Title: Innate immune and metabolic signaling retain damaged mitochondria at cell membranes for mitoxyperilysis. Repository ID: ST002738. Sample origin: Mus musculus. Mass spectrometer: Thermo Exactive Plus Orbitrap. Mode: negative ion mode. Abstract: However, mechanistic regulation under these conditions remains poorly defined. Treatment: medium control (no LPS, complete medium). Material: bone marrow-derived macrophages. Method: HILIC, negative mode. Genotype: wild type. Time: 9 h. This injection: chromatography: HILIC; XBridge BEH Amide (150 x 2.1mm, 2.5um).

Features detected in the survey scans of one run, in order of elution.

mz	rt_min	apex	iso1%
97.0268	18.19	1.6e5	-
140.9926	18.19	1.6e5	-
774.9984	18.19	1.5e5	-
305.0807	18.19	9.5e4	-
825.9802	18.19	8.1e4	-
387.2264	18.19	6.0e4	-
141.0511	18.23	1.3e5	-
211.0336	18.27	6.6e5	-
293.0366	18.27	5.7e5	-
426.0296	18.27	3.9e5	-
140.9729	18.27	3.0e5	-
539.0453	18.27	2.2e5	-
590.0361	18.27	2.2e5	-
184.9858	18.27	1.9e5	-
729.0200	18.27	1.5e5	-
704.0038	18.27	1.4e5	-
419.0658	18.27	1.4e5	-
157.0869	18.27	1.3e5	-
776.0275	18.27	1.1e5	-
773.0212	18.31	7.4e5	26
98.9559	18.31	6.9e5	-
284.9439	18.31	6.3e5	-
241.0117	18.31	5.3e5	-
855.0250	18.31	5.2e5	-
282.5218	18.31	4.6e5	-
233.0777	18.31	4.6e5	-
609.0113	18.31	4.1e5	-
424.8889	18.31	3.7e5	-
366.9470	18.31	3.5e5	-
827.0083	18.31	3.5e5	-
868.0107	18.31	3.4e5	-
745.0052	18.31	3.0e5	-
506.8917	18.31	3.0e5	-
404.0473	18.31	2.9e5	-
508.0320	18.31	2.9e5	-
583.0725	18.31	1.2e5	-
117.9758	18.31	6.5e4	-
662.1032	18.35	9.8e5	-
540.0529	18.35	7.8e5	-
644.0391	18.35	6.2e5	-
202.9409	18.35	6.1e5	-
726.0439	18.35	5.9e5	-
786.0076	18.35	4.2e5	-
342.8859	18.35	4.2e5	-
237.0914	18.35	3.2e5	-
293.0110	18.35	2.5e5	-
255.0596	18.35	2.3e5	-
337.0626	18.35	2.0e5	-
202.9493	18.35	1.9e5	-
466.0355	18.39	7.4e5	-
570.0211	18.39	6.9e5	23
548.0380	18.39	4.5e5	-
221.0666	18.39	3.3e5	-
488.0173	18.39	3.1e5	-
426.0224	18.39	3.1e5	-
816.0329	18.39	2.9e5	-
339.0399	18.39	2.5e5	-
158.0253	18.39	2.2e5	-
225.0995	18.39	1.8e5	-
765.5384	18.39	1.6e5	-
683.5340	18.39	6.2e4	-
119.0350	18.39	5.8e4	-
828.0162	18.43	9.0e5	-
253.9921	18.43	8.5e5	-
401.1299	18.43	7.4e5	16
652.0250	18.43	6.9e5	-
478.0195	18.43	6.7e5	-
734.0289	18.43	5.0e5	-
120.9808	18.43	4.2e5	-
88.0403	18.43	3.6e5	-
202.0833	18.43	2.1e5	-
483.1329	18.43	1.9e5	-
288.9707	18.43	1.4e5	-
839.0502	18.43	1.3e5	-
857.0005	18.43	1.1e5	-
181.0095	18.43	5.5e4	-
61.0175	18.46	8.3e5	-
341.1090	18.46	6.1e5	-
82.0031	18.46	3.7e5	-
303.0696	18.46	3.6e5	-
847.5424	18.46	2.9e5	-
480.0283	18.46	2.7e5	-
423.1119	18.46	2.0e5	-
448.0040	18.46	1.9e5	-
593.0205	18.46	1.6e5	-
797.5046	18.46	1.4e5	-
80.9251	18.46	1.4e5	-
281.0878	18.46	1.4e5	-
72.3213	18.46	1.4e5	-
390.0004	18.46	1.4e5	-
530.0060	18.46	1.3e5	-
565.0120	18.46	1.3e5	-
67.6218	18.46	4.2e4	-
354.0611	18.50	7.7e5	-
562.0319	18.50	2.6e5	-
376.0431	18.50	2.1e5	-
127.9965	18.50	1.8e5	-
302.0992	18.50	1.4e5	-
141.0529	18.50	5.7e4	-
144.0245	18.54	1.8e5	-
141.0431	18.54	1.6e5	-
141.0507	18.54	1.5e5	-
87.0086	18.54	1.4e5	-
702.0283	18.54	1.4e5	-
867.5244	18.54	1.4e5	-
140.9833	18.54	1.2e5	-
756.0438	18.54	1.2e5	-
206.9676	18.54	1.1e5	-
140.9845	18.54	9.0e4	-
879.5504	18.58	4.5e5	-
289.0327	18.58	2.4e5	-
826.0197	18.58	2.3e5	68
341.0256	18.58	2.1e5	-
865.0336	18.58	1.5e5	-
391.0709	18.58	6.0e4	-
330.9377	18.58	5.0e4	-
259.0221	18.62	4.6e5	-
124.0016	18.62	3.9e5	-
82.0031	18.62	2.9e5	-
200.9726	18.62	2.2e5	-
347.0110	18.62	1.6e5	-
445.0104	18.62	1.4e5	-
135.0202	18.62	6.8e4	-
141.0460	18.62	6.4e4	-
423.0281	18.62	5.7e4	-
97.1461	18.62	4.9e4	-
549.0374	18.66	8.3e5	-
631.0423	18.66	6.2e5	50
91.6329	18.66	5.8e5	-
867.0223	18.66	2.5e5	-
744.0152	18.66	1.6e5	-
141.0411	18.66	1.6e5	-
703.0142	18.66	1.1e5	-
140.9876	18.66	5.8e4	-
304.8833	18.66	5.5e4	-
305.1638	18.66	4.0e4	-
338.0663	18.70	5.2e5	-
141.0340	18.70	4.1e5	-
783.0291	18.70	2.7e5	20
360.0486	18.70	1.4e5	-
141.0388	18.70	1.1e5	-
424.9772	18.70	1.0e5	-
773.0010	18.74	4.8e5	-
141.0358	18.74	2.3e5	-
609.9960	18.74	2.1e5	-
879.5096	18.74	6.4e4	-
141.0432	18.74	5.2e4	-
233.9785	18.74	4.4e4	-
261.0724	18.78	6.6e5	-
91.6323	18.78	4.2e5	-
283.0545	18.78	2.9e5	-
401.0055	18.78	1.1e5	-
103.9567	18.78	6.2e4	-
490.2265	18.82	3.6e5	-
155.0326	18.82	3.0e5	-
855.0040	18.82	3.0e5	-
141.0614	18.82	2.7e5	-
511.0168	18.82	1.6e5	-
337.0822	18.82	1.6e5	-
675.0264	18.82	1.2e5	-
60.0175	18.82	4.1e4	-
478.9841	18.86	6.1e5	8
97.0268	18.86	1.6e5	-
264.1087	18.86	1.4e5	-
180.9568	18.86	1.1e5	-
757.0298	18.86	1.1e5	-
346.1118	18.86	5.6e4	-
141.2375	18.86	4.4e4	-
247.0569	18.90	7.2e5	-
229.0464	18.90	6.3e5	-
269.0388	18.90	5.4e5	-
291.0208	18.90	4.3e5	-
373.0240	18.90	3.6e5	-
423.1497	18.90	3.6e5	-
455.0265	18.90	2.9e5	-
537.0292	18.90	2.7e5	-
505.1523	18.90	2.6e5	-
147.9465	18.90	1.9e5	-
211.0836	18.90	1.3e5	-
527.0129	18.90	1.3e5	-
586.9989	18.90	1.1e5	-
696.0522	18.90	1.1e5	-
80.9251	18.90	9.6e4	-
485.0031	18.90	4.8e4	-
341.1466	18.94	8.5e5	-
259.0220	18.94	8.2e5	-
314.9784	18.94	2.9e5	-
587.1557	18.94	2.3e5	-
242.9650	18.94	1.7e5	-
118.0510	18.94	1.5e5	-
739.0019	18.94	1.4e5	-
141.0510	18.94	1.0e5	-
141.0529	18.94	1.0e5	-
504.9958	18.94	9.5e4	-
140.9818	18.94	9.2e4	-
140.0090	18.94	8.5e4	-
365.9823	18.94	5.6e4	-
187.0976	18.94	3.6e4	-
145.0620	18.98	1.5e5	-
724.9964	18.98	1.1e5	-
